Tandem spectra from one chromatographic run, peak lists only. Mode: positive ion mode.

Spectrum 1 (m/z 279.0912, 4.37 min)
[115.0545,15]
[165.0253,16]
[173.0529,37]
[173.1348,15]
[199.9336,21]
[200.8056,15]
[201.0454,67]
[202.0471,25]
[205.0429,19]
[206.0231,19]
[208.0510,21]
[219.0598,100]
[220.0616,42]
[232.0620,18]
[235.1205,20]
[238.1069,15]
[239.1070,20]
[241.0143,15]
[245.0682,18]
[251.0841,26]
[259.0207,27]
[260.2025,15]
[263.1973,27]
[265.1432,23]
[266.0725,19]
[268.0421,28]
[272.9590,20]
[277.2171,19]

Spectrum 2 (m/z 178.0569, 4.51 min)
[122.0024,5]
[137.0283,4]
[149.0240,100]
[150.0185,15]
[159.0539,7]
[167.0294,15]
[168.0297,4]

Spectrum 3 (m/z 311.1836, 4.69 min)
[97.0243,6]
[123.1203,6]
[135.0823,6]
[143.0326,6]
[153.0594,11]
[181.1263,7]
[192.9553,7]
[197.1551,8]
[207.1049,8]
[209.1179,17]
[219.9765,7]
[220.0943,7]
[237.1119,100]
[238.1148,10]
[255.0958,7]
[255.1259,13]
[268.2004,7]
[280.1827,8]
[287.1157,14]
[289.1296,9]
[291.1980,12]
[292.1979,7]
[302.9399,7]
[305.1329,18]
[307.1386,10]
[309.1694,7]
[309.2035,18]
[309.2507,12]

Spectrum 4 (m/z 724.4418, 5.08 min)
[101.0693,7]
[231.0509,7]
[269.1807,7]
[271.1719,7]
[275.1306,11]
[278.0689,7]
[337.1576,8]
[355.1207,8]
[409.1739,8]
[419.4526,10]
[431.1757,8]
[437.1929,100]
[438.1928,17]
[467.1973,7]
[483.7296,7]
[491.1682,8]
[587.8368,8]
[599.5348,7]
[607.9918,7]
[622.0305,16]
[624.3526,7]
[631.1429,7]
[640.0165,7]
[645.2429,7]
[647.4341,7]
[674.5859,8]
[718.0176,9]
[722.5027,8]

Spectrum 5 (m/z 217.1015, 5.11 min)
[118.0502,9]
[133.1002,10]
[134.9513,7]
[157.9854,10]
[194.1116,18]
[208.9608,6]
[217.1038,100]

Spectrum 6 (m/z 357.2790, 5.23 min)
[86.0931,10]
[107.0832,7]
[115.0742,7]
[119.0781,13]
[121.1030,8]
[168.0245,10]
[181.0668,8]
[187.1512,11]
[189.1734,9]
[195.1435,11]
[215.1718,10]
[221.1536,11]
[222.1254,8]
[229.1951,17]
[235.0477,9]
[243.1975,7]
[247.1651,10]
[276.1324,8]
[291.1839,10]
[301.2005,7]
[303.2039,8]
[316.9512,10]
[325.2721,9]
[333.2097,8]
[339.2702,11]
[341.2473,10]
[355.2832,16]
[357.2824,100]

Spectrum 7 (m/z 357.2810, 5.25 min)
[81.0660,9]
[95.0852,7]
[123.1081,6]
[130.1322,10]
[145.1062,8]
[147.1153,13]
[161.1253,7]
[162.9178,8]
[175.1493,7]
[177.1266,7]
[189.1621,6]
[199.1499,8]
[203.1464,7]
[211.1481,14]
[225.1638,11]
[236.9789,7]
[242.1764,6]
[243.1002,7]
[243.2079,12]
[270.0200,7]
[281.0184,8]
[293.8970,8]
[309.1506,10]
[317.1764,8]
[319.0677,9]
[341.2459,7]
[355.1709,9]
[357.2780,100]

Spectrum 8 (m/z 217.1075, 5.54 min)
[121.0986,7]
[133.8798,6]
[139.9901,6]
[171.9876,7]
[172.9457,6]
[172.9825,8]
[193.0244,14]
[194.1052,10]
[196.1249,8]
[198.9955,7]
[203.0196,7]
[217.1055,100]

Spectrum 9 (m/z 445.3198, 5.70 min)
[164.0421,38]
[177.1663,32]
[212.1149,32]
[222.9859,32]
[244.0859,30]
[259.9962,32]
[263.9839,30]
[277.0083,48]
[282.2632,30]
[285.9525,35]
[336.2399,39]
[345.2290,30]
[363.3142,48]
[383.1519,75]
[385.6997,41]
[397.0605,33]
[401.1749,62]
[401.2186,29]
[402.6771,48]
[405.1371,32]
[419.1768,100]
[419.7059,46]
[420.1771,36]
[424.9619,57]
[428.4457,36]
[437.1960,94]
[439.1846,57]
[442.1820,78]

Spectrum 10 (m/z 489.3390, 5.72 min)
[151.1106,11]
[240.9812,12]
[243.0344,13]
[277.0044,26]
[278.0207,10]
[321.0311,9]
[321.2202,10]
[331.1945,9]
[383.1569,12]
[401.1569,25]
[402.1748,9]
[402.2144,11]
[403.1760,12]
[419.1776,89]
[420.1620,13]
[421.1865,16]
[423.7076,10]
[424.1873,14]
[425.1931,16]
[437.1945,82]
[438.1856,14]
[442.1853,40]
[443.1871,21]
[443.2418,11]
[444.2274,9]
[460.2061,11]
[487.2360,11]
[489.3428,100]

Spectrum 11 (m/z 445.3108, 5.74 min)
[133.0659,7]
[155.0015,8]
[177.1234,8]
[231.1231,11]
[241.9864,7]
[251.1972,9]
[275.1084,8]
[278.0111,6]
[291.1951,7]
[295.0156,7]
[326.3438,7]
[331.2205,8]
[339.9877,10]
[355.1359,8]
[358.2400,10]
[383.1671,7]
[393.2479,8]
[401.1566,11]
[401.6649,7]
[402.1660,7]
[415.0385,7]
[419.1740,40]
[424.1904,8]
[437.1813,30]
[443.2053,9]
[443.2664,10]
[443.3417,8]
[445.3169,100]

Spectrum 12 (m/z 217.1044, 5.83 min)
[116.0291,6]
[147.0090,7]
[150.1378,7]
[177.0964,7]
[217.1026,100]

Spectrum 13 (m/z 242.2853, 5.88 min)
[81.0751,12]
[163.0013,9]
[182.0824,8]
[187.1044,6]
[208.1129,11]
[234.1535,12]
[242.2889,100]

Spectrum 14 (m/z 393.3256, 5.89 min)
[180.0937,7]
[196.0950,6]
[197.9778,8]
[201.1179,6]
[217.0664,8]
[222.1477,9]
[223.1387,8]
[228.9139,7]
[229.9218,5]
[232.9737,10]
[255.0534,6]
[275.9124,6]
[277.1581,7]
[281.2917,7]
[285.0445,11]
[285.9534,9]
[289.2650,6]
[293.8731,8]
[295.1346,6]
[314.9355,7]
[329.2081,6]
[345.0718,5]
[349.2932,7]
[354.2179,7]
[376.3203,5]
[376.9384,5]
[391.2056,7]
[393.3219,100]

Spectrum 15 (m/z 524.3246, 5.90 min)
[87.0404,7]
[89.0583,9]
[109.1133,9]
[122.0972,7]
[134.9290,11]
[166.0897,8]
[183.1199,11]
[218.1098,9]
[239.1796,7]
[245.2257,8]
[269.0304,7]
[282.9868,11]
[287.8151,9]
[317.2351,9]
[325.1649,7]
[345.2074,8]
[359.1777,7]
[374.8840,10]
[388.1879,11]
[413.1622,8]
[434.1176,7]
[438.2355,7]
[454.1470,9]
[477.0411,7]
[479.1301,10]
[497.1024,8]
[522.3373,14]
[524.3224,100]

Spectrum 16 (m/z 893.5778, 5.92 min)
[184.0664,4]
[196.9454,4]
[299.2303,4]
[350.0540,6]
[355.9664,5]
[385.1760,4]
[429.1217,4]
[440.1765,5]
[459.3925,5]
[471.7806,5]
[484.9819,5]
[535.2344,5]
[552.2427,6]
[592.2419,4]
[601.0856,4]
[621.3382,4]
[645.1360,4]
[682.8122,5]
[697.3550,5]
[766.4082,5]
[796.4520,4]
[808.9425,4]
[818.7797,5]
[821.8295,4]
[828.9922,4]
[890.3434,6]
[891.8287,4]
[893.5790,100]

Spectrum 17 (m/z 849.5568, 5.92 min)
[126.0953,4]
[159.0400,4]
[163.0147,6]
[245.0706,4]
[245.1221,4]
[309.1680,4]
[325.3232,4]
[337.2084,5]
[349.1953,4]
[356.9070,5]
[398.1971,4]
[409.0727,4]
[409.9550,4]
[440.2424,5]
[451.2170,4]
[516.2257,4]
[561.0097,4]
[567.2834,4]
[585.4192,4]
[615.1889,4]
[621.6714,4]
[632.9507,4]
[667.1437,7]
[691.6302,4]
[711.1872,4]
[789.2009,4]
[845.5214,5]
[849.5579,100]

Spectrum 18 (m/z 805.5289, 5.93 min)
[181.0867,8]
[184.0780,5]
[213.1912,5]
[314.1697,5]
[384.0109,8]
[399.0017,6]
[407.3280,5]
[416.1873,5]
[479.5128,6]
[488.1367,5]
[492.1582,7]
[567.1093,6]
[581.5980,5]
[602.0030,8]
[627.4305,6]
[635.0683,6]
[644.0131,12]
[679.7222,5]
[706.3143,5]
[724.5880,6]
[725.8203,5]
[741.0233,5]
[742.2498,7]
[752.8925,6]
[755.3948,5]
[774.0608,5]
[803.4860,6]
[805.5230,100]

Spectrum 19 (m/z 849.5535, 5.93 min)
[172.8975,6]
[251.0785,6]
[257.0416,6]
[275.2042,8]
[298.9243,6]
[307.2591,5]
[349.6694,7]
[363.2148,5]
[385.1713,5]
[398.2112,6]
[433.2007,5]
[441.2462,7]
[447.1646,7]
[449.9391,7]
[551.2670,5]
[591.3027,5]
[634.8958,6]
[635.5615,6]
[664.7665,5]
[672.5081,6]
[673.0438,6]
[675.0137,5]
[793.4368,5]
[793.5119,6]
[800.6682,9]
[825.9885,6]
[846.4081,6]
[849.5518,100]

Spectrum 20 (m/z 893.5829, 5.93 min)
[227.1237,6]
[263.0841,9]
[267.0761,7]
[317.1019,5]
[317.2072,7]
[403.1761,6]
[426.2050,6]
[437.1885,7]
[443.1733,7]
[449.0162,7]
[537.1010,6]
[553.1862,9]
[554.9203,14]
[569.3972,6]
[586.9211,8]
[595.3302,6]
[597.0115,7]
[660.6221,6]
[668.2319,7]
[754.2487,6]
[779.4885,6]
[795.3456,14]
[798.0019,6]
[811.0312,6]
[824.1694,8]
[867.8387,8]
[891.3959,6]
[893.5820,100]

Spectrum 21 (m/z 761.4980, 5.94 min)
[82.9441,6]
[107.9675,6]
[171.1171,6]
[239.2420,6]
[321.1167,6]
[325.3203,7]
[374.2183,8]
[387.2549,6]
[401.2876,6]
[423.0385,8]
[431.0862,6]
[440.3870,8]
[507.8009,9]
[546.2300,7]
[551.3590,8]
[578.8767,7]
[590.1876,7]
[632.5126,7]
[664.8271,6]
[706.6650,6]
[716.7077,6]
[718.9772,6]
[723.1738,7]
[734.6135,6]
[746.4517,6]
[758.3538,6]
[758.8813,6]
[761.5012,100]

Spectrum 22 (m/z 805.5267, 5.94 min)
[134.0876,9]
[136.9248,12]
[161.1176,6]
[187.0394,7]
[205.1219,7]
[217.0043,7]
[225.0170,6]
[227.0808,6]
[242.2896,7]
[264.1647,9]
[282.9845,7]
[367.1066,7]
[387.1948,7]
[413.2482,9]
[444.7957,9]
[497.1447,7]
[515.1783,8]
[540.0065,7]
[577.1899,7]
[635.2180,11]
[671.2271,7]
[676.4761,8]
[691.4366,7]
[695.4484,7]
[698.2529,8]
[771.7072,6]
[802.4571,7]
[805.5268,100]

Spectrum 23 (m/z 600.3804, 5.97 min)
[89.0591,9]
[124.9402,6]
[133.0889,7]
[146.0947,7]
[155.0962,9]
[179.1243,6]
[207.8496,6]
[260.0871,7]
[317.0726,7]
[325.1942,9]
[336.2534,9]
[385.1717,6]
[443.9451,7]
[464.9437,6]
[489.2389,5]
[497.0879,6]
[505.2651,6]
[516.2484,5]
[523.0715,7]
[523.2937,9]
[561.3110,6]
[562.5196,6]
[584.4306,6]
[590.2859,6]
[597.3599,21]
[597.8800,10]
[598.4025,16]
[600.3784,100]

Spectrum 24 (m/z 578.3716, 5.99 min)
[89.0584,11]
[102.0696,9]
[111.1157,8]
[117.0929,7]
[124.0773,9]
[133.0869,21]
[133.1399,11]
[136.9203,7]
[156.0398,8]
[166.0908,11]
[191.1457,8]
[199.1254,19]
[214.9335,7]
[221.1394,7]
[233.0727,15]
[245.1375,7]
[284.2223,9]
[299.1762,10]
[381.3538,7]
[407.2525,7]
[419.7556,11]
[433.1999,11]
[480.8207,8]
[567.3517,9]
[575.8741,26]
[576.3529,12]
[576.4180,8]
[578.3654,100]

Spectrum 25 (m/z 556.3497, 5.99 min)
[85.1016,10]
[89.0596,9]
[97.1014,11]
[171.1205,8]
[177.0812,9]
[243.1589,10]
[248.9758,6]
[282.1760,8]
[287.1780,7]
[295.2282,7]
[300.9212,10]
[329.2065,12]
[407.1841,7]
[423.2140,7]
[441.0880,7]
[464.9180,7]
[466.9218,6]
[478.4250,12]
[480.0769,7]
[510.8667,6]
[513.2138,13]
[531.1866,7]
[535.3102,9]
[544.1109,10]
[545.8540,7]
[554.3690,10]
[554.6645,13]
[556.3467,100]

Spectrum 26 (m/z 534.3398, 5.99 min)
[89.0567,13]
[97.0983,7]
[107.0707,8]
[133.0879,9]
[199.0794,7]
[199.1305,14]
[207.0502,7]
[208.0395,7]
[291.1000,7]
[318.0262,9]
[330.0711,7]
[360.2409,10]
[385.1897,7]
[389.2605,9]
[418.1757,11]
[477.7281,9]
[478.0170,9]
[478.2632,9]
[482.1638,8]
[488.2332,11]
[490.0241,8]
[492.0111,7]
[495.3106,7]
[510.2043,9]
[524.3323,11]
[531.3221,8]
[532.4140,13]
[534.3342,100]

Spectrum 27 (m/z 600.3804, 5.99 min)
[97.0955,19]
[165.0901,8]
[226.9474,11]
[237.1377,10]
[265.1740,10]
[275.1459,9]
[277.0797,8]
[294.2139,9]
[307.9537,9]
[326.1467,9]
[411.2393,12]
[427.7631,10]
[433.2058,10]
[435.2138,9]
[505.7929,10]
[521.2529,10]
[533.8266,12]
[539.0433,8]
[556.3581,12]
[557.2128,11]
[559.2690,11]
[559.7099,8]
[569.3521,15]
[590.4018,10]
[595.7063,10]
[597.3957,9]
[597.8949,8]
[600.3798,100]

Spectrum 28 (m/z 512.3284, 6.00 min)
[80.0509,15]
[87.0453,18]
[113.0682,12]
[133.0864,25]
[139.0517,17]
[155.0999,12]
[163.1254,18]
[172.0503,12]
[175.0937,12]
[177.1059,18]
[207.0678,20]
[221.1406,12]
[281.6955,17]
[284.0211,15]
[301.2734,20]
[323.0872,18]
[398.1815,14]
[409.1703,12]
[424.1803,15]
[445.7180,15]
[447.2197,18]
[453.3288,13]
[469.3600,14]
[489.2422,16]
[509.3201,13]
[510.2697,15]
[510.6525,18]
[512.3245,100]

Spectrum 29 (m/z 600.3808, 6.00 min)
[89.0584,5]
[99.1115,5]
[125.1293,4]
[133.0867,7]
[139.0769,7]
[157.1023,6]
[158.0894,6]
[177.1111,5]
[199.1375,4]
[207.0547,5]
[221.1417,9]
[247.1358,5]
[257.2395,5]
[265.1650,5]
[287.1765,5]
[317.1961,5]
[351.0076,6]
[351.2010,6]
[397.1494,5]
[409.1809,5]
[477.1845,5]
[512.1721,5]
[516.6160,7]
[557.3569,5]
[590.8654,6]
[597.3669,5]
[597.9131,7]
[600.3759,100]

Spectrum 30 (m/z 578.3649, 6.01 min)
[86.1047,4]
[111.0752,5]
[117.1019,5]
[133.0824,8]
[155.0979,4]
[177.1105,4]
[181.0396,4]
[186.1453,7]
[199.1237,5]
[210.0387,4]
[213.0446,4]
[232.1331,4]
[240.9903,7]
[321.1734,4]
[333.1186,4]
[337.2546,4]
[421.1238,5]
[422.2566,4]
[433.2366,4]
[434.6982,4]
[443.1386,4]
[523.2712,4]
[549.1597,4]
[575.1357,5]
[575.3310,7]
[575.8672,5]
[576.3848,6]
[578.3651,100]

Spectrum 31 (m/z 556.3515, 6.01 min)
[88.0414,5]
[89.0579,5]
[107.0676,5]
[134.0930,5]
[134.9255,5]
[159.1142,4]
[169.1041,5]
[177.1108,9]
[190.1211,6]
[199.1274,9]
[206.0892,5]
[210.1193,7]
[221.1426,6]
[263.1523,4]
[352.2019,4]
[367.1563,5]
[463.2544,5]
[472.2692,7]
[523.3292,5]
[535.9673,5]
[536.9829,7]
[539.4820,5]
[545.3712,6]
[553.8856,5]
[554.4252,7]
[554.6424,5]
[554.8141,9]
[556.3532,100]

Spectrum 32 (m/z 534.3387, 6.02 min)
[83.0861,6]
[133.0622,6]
[133.0830,17]
[134.0867,13]
[199.1348,7]
[200.1250,6]
[200.9986,6]
[221.1395,5]
[250.9609,6]
[265.1640,9]
[278.0695,7]
[296.6838,6]
[355.2218,5]
[360.1993,6]
[383.1604,6]
[417.2860,6]
[426.3780,7]
[472.2571,6]
[501.7592,6]
[507.1797,6]
[514.1576,6]
[515.9609,7]
[523.3489,12]
[531.2827,8]
[531.3374,6]
[531.3947,6]
[532.3754,9]
[534.3364,100]

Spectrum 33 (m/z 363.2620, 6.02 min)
[99.0463,9]
[155.0159,5]
[167.0473,9]
[185.0372,7]
[185.0950,7]
[206.8229,6]
[207.0544,7]
[290.1013,12]
[350.1875,11]
[363.2648,100]

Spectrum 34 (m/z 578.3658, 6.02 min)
[113.0594,6]
[119.0781,5]
[133.0851,18]
[177.1135,15]
[220.9423,4]
[237.0985,5]
[275.1279,6]
[294.7221,5]
[317.2031,5]
[345.1706,6]
[365.1412,5]
[382.2592,5]
[393.3151,4]
[401.9273,6]
[411.7131,5]
[413.2370,5]
[415.1534,5]
[478.3629,5]
[482.6655,5]
[491.1742,4]
[520.0357,5]
[520.0749,6]
[534.2303,6]
[569.2852,5]
[575.8469,7]
[575.8905,6]
[576.3862,15]
[578.3602,100]

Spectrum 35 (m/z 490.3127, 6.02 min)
[83.0849,10]
[85.1002,6]
[133.0861,11]
[142.0863,6]
[165.1019,7]
[166.9469,6]
[171.0658,6]
[184.9386,6]
[200.1305,9]
[241.2238,7]
[245.0707,8]
[251.1150,9]
[261.1280,6]
[286.0979,6]
[301.1437,7]
[305.1176,7]
[333.1984,8]
[345.2448,6]
[401.1549,9]
[418.4927,6]
[429.1744,7]
[437.3416,6]
[453.3595,6]
[456.0251,7]
[465.1475,9]
[465.2884,8]
[488.3133,7]
[490.3164,100]

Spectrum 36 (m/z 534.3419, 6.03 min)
[97.1008,6]
[133.0845,8]
[134.0865,7]
[135.0922,7]
[136.0971,7]
[175.0990,7]
[177.1119,16]
[187.0077,6]
[207.0476,6]
[210.1149,7]
[221.1381,9]
[225.1009,9]
[239.1377,6]
[294.2145,8]
[315.1257,7]
[327.1913,7]
[340.1838,6]
[348.8164,7]
[360.1038,6]
[433.1966,6]
[439.2486,6]
[446.7542,8]
[473.2529,7]
[480.0003,7]
[485.2981,7]
[523.8770,10]
[531.3328,18]
[534.3384,100]

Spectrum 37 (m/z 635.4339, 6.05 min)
[82.0650,4]
[89.0599,9]
[109.0959,5]
[120.0930,5]
[125.1081,6]
[147.1151,4]
[184.0739,4]
[193.1193,5]
[210.1204,6]
[223.1296,3]
[277.0099,4]
[313.2143,5]
[324.2266,4]
[333.2170,4]
[338.2392,7]
[364.1953,3]
[433.1877,5]
[458.9723,3]
[555.2574,4]
[591.1037,3]
[593.1342,5]
[594.3100,3]
[608.0417,3]
[622.0369,5]
[633.3218,11]
[633.3884,5]
[633.4597,6]
[635.4341,100]

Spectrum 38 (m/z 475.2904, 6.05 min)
[133.0828,18]
[155.0489,7]
[161.1040,6]
[176.1522,8]
[180.0100,6]
[207.1662,6]
[218.1004,5]
[227.2036,27]
[275.9081,5]
[287.0919,8]
[297.0473,8]
[299.0215,6]
[305.2115,7]
[341.0317,10]
[341.1947,6]
[368.6871,5]
[374.1083,6]
[403.4879,7]
[412.7625,6]
[414.8713,5]
[417.3401,6]
[433.1850,7]
[472.1746,8]
[472.7703,6]
[473.1431,9]
[473.3174,7]
[473.3481,13]
[475.2870,100]

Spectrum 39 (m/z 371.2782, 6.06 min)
[119.0852,6]
[123.0753,4]
[163.0340,5]
[179.1755,5]
[190.0089,5]
[197.1421,5]
[213.0496,3]
[229.8796,6]
[229.9158,5]
[232.9228,5]
[247.9391,11]
[254.9160,5]
[257.0323,7]
[270.9152,6]
[273.1846,4]
[285.9578,6]
[296.0941,4]
[309.9413,5]
[328.3343,4]
[328.9886,6]
[329.1946,6]
[330.0783,5]
[338.0015,6]
[353.9548,7]
[356.2376,6]
[369.2201,4]
[371.2781,100]

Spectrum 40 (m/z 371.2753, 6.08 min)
[109.0966,4]
[138.9860,6]
[145.0781,5]
[156.0094,3]
[208.9219,4]
[230.9710,3]
[240.8183,3]
[247.9211,3]
[258.1566,4]
[265.9434,3]
[271.1244,3]
[306.9950,4]
[326.9838,6]
[333.1680,6]
[335.1884,3]
[336.2989,3]
[337.9983,5]
[339.9980,4]
[348.9984,3]
[355.2812,3]
[369.2935,8]
[371.2764,100]

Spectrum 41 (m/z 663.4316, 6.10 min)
[80.0577,3]
[85.0704,3]
[119.0841,3]
[184.0724,9]
[221.1422,4]
[223.1344,6]
[298.9758,4]
[352.7887,3]
[353.0546,4]
[391.1515,4]
[394.2006,4]
[405.7078,3]
[411.0901,3]
[421.2910,3]
[475.3536,4]
[479.2612,3]
[479.5332,4]
[502.0966,3]
[540.3452,3]
[557.9948,4]
[565.9232,3]
[601.2789,4]
[613.6153,4]
[646.0374,3]
[660.3427,3]
[661.3751,3]
[661.4473,7]
[663.4293,100]

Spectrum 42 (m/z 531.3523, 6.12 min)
[89.0583,3]
[133.0932,3]
[148.0051,3]
[151.0620,3]
[153.0936,3]
[163.9996,4]
[171.0979,3]
[261.0209,2]
[279.2096,2]
[287.0900,2]
[338.2355,3]
[368.6558,3]
[377.1749,2]
[387.2340,10]
[403.1487,3]
[439.7488,3]
[458.7193,2]
[473.3278,2]
[512.9865,2]
[513.3978,3]
[523.3418,3]
[529.1299,2]
[529.2559,4]
[529.3403,5]
[529.3856,4]
[529.7118,2]
[529.8193,3]
[531.3494,100]

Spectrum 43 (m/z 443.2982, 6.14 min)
[99.0792,1]
[102.0705,2]
[127.1471,1]
[149.0956,2]
[153.0851,1]
[176.9850,1]
[181.0865,2]
[227.2051,1]
[233.0712,2]
[237.1105,1]
[271.2086,2]
[283.1826,2]
[287.1952,1]
[300.9144,1]
[345.0960,1]
[359.0028,1]
[365.6727,1]
[376.2902,1]
[380.0175,1]
[381.1399,2]
[385.1744,3]
[391.2317,2]
[417.2295,2]
[426.3362,3]
[437.2146,1]
[441.2570,4]
[441.3159,3]
[443.2961,100]

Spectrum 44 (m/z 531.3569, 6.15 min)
[133.0886,6]
[145.0809,6]
[188.2074,5]
[201.1423,5]
[203.1809,6]
[228.1471,5]
[237.1351,6]
[245.0710,6]
[245.1381,10]
[281.9936,6]
[317.2159,5]
[345.0290,5]
[358.9608,6]
[361.0105,10]
[397.0224,8]
[422.4978,6]
[469.0174,5]
[471.5067,5]
[473.2939,6]
[501.8384,7]
[513.3377,6]
[515.3396,6]
[517.3228,8]
[523.3431,6]
[529.1774,6]
[529.3601,16]
[529.8150,9]
[531.3492,100]

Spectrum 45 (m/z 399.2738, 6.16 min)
[107.0844,3]
[109.1024,3]
[119.0809,3]
[133.1056,3]
[135.0774,2]
[172.9476,2]
[184.0668,3]
[186.1356,2]
[228.9124,3]
[231.0896,3]
[251.1406,3]
[259.1251,3]
[266.9362,3]
[279.1048,5]
[282.2793,4]
[283.2856,3]
[311.0770,4]
[320.0736,3]
[320.9919,4]
[325.9832,2]
[353.3080,3]
[357.2038,3]
[369.0491,5]
[374.2569,3]
[376.9969,3]
[397.2924,14]
[397.3487,6]
[399.2721,100]

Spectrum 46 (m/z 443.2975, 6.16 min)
[89.0583,4]
[105.0664,3]
[114.1006,4]
[188.1047,3]
[207.0296,3]
[227.1312,3]
[239.9684,3]
[243.9362,3]
[266.2036,3]
[280.0267,4]
[283.1559,3]
[284.1885,2]
[289.9476,2]
[291.0084,2]
[305.0955,3]
[309.2819,3]
[353.2273,3]
[365.0371,4]
[376.1759,4]
[385.1768,4]
[387.3192,3]
[395.2082,3]
[418.2052,3]
[433.0057,4]
[441.2563,13]
[441.3121,6]
[441.7591,5]
[443.3013,100]

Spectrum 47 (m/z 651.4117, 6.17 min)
[87.0419,5]
[89.0609,15]
[133.0861,12]
[150.1292,5]
[152.0594,5]
[155.0995,7]
[166.0997,8]
[196.0936,8]
[301.2195,6]
[323.2564,5]
[406.2762,5]
[477.1694,5]
[481.2175,6]
[491.3849,5]
[494.2798,5]
[530.3259,6]
[532.6768,5]
[538.8251,6]
[608.8871,6]
[612.3806,6]
[615.0007,7]
[637.6683,5]
[648.3831,8]
[648.4322,6]
[648.8427,6]
[648.9326,5]
[649.4311,27]
[651.4105,100]

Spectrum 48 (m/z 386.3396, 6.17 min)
[86.0943,8]
[113.0724,12]
[130.1029,13]
[131.0818,46]
[149.0437,9]
[194.9824,6]
[225.0299,7]
[246.9165,6]
[254.9767,10]
[277.0435,7]
[282.2823,42]
[283.2822,9]
[285.0137,7]
[291.0793,7]
[306.0815,9]
[309.1405,9]
[321.9779,7]
[326.3098,25]
[343.3330,100]
[344.3301,10]
[359.2330,7]
[361.0324,10]
[368.3481,7]
[369.3057,25]
[374.4618,9]
[384.2892,7]
[384.3461,9]
[386.3393,51]

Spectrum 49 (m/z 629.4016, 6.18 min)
[89.0591,7]
[111.1208,4]
[124.0783,5]
[133.0908,4]
[173.0972,7]
[177.1156,6]
[181.2150,5]
[221.1389,16]
[243.1521,5]
[282.0156,5]
[319.0408,4]
[386.1886,5]
[411.0146,6]
[452.2097,6]
[463.2583,7]
[465.2165,5]
[483.9599,6]
[491.2014,5]
[492.1430,5]
[523.2656,4]
[595.6473,7]
[605.8336,7]
[606.0181,5]
[621.8591,7]
[626.9245,8]
[627.3585,6]
[627.4114,10]
[629.3973,100]

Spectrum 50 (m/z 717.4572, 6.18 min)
[89.0690,11]
[122.0611,10]
[133.0893,10]
[135.0800,11]
[155.0993,10]
[173.1348,9]
[199.1278,10]
[239.2488,9]
[277.1802,11]
[327.1405,10]
[333.7034,11]
[392.2086,12]
[399.2058,13]
[404.8748,9]
[507.3012,10]
[572.6807,10]
[573.2181,10]
[584.9459,9]
[655.0151,9]
[679.4272,9]
[703.2471,10]
[706.4609,12]
[707.9321,9]
[714.9832,35]
[715.3668,22]
[715.4679,21]
[715.5370,13]
[717.4506,100]

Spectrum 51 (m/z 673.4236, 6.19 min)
[85.0972,7]
[89.0584,15]
[99.1183,5]
[115.9670,5]
[133.0833,8]
[146.0950,4]
[155.1005,6]
[166.0905,6]
[177.1137,5]
[221.1372,4]
[243.0183,5]
[287.1780,4]
[323.2275,5]
[343.1428,4]
[345.2424,4]
[438.2667,4]
[541.3445,5]
[571.3282,5]
[571.8362,5]
[615.3763,6]
[644.5751,5]
[661.5014,6]
[670.9047,12]
[670.9498,27]
[671.3285,5]
[671.4341,16]
[671.4874,9]
[673.4225,100]
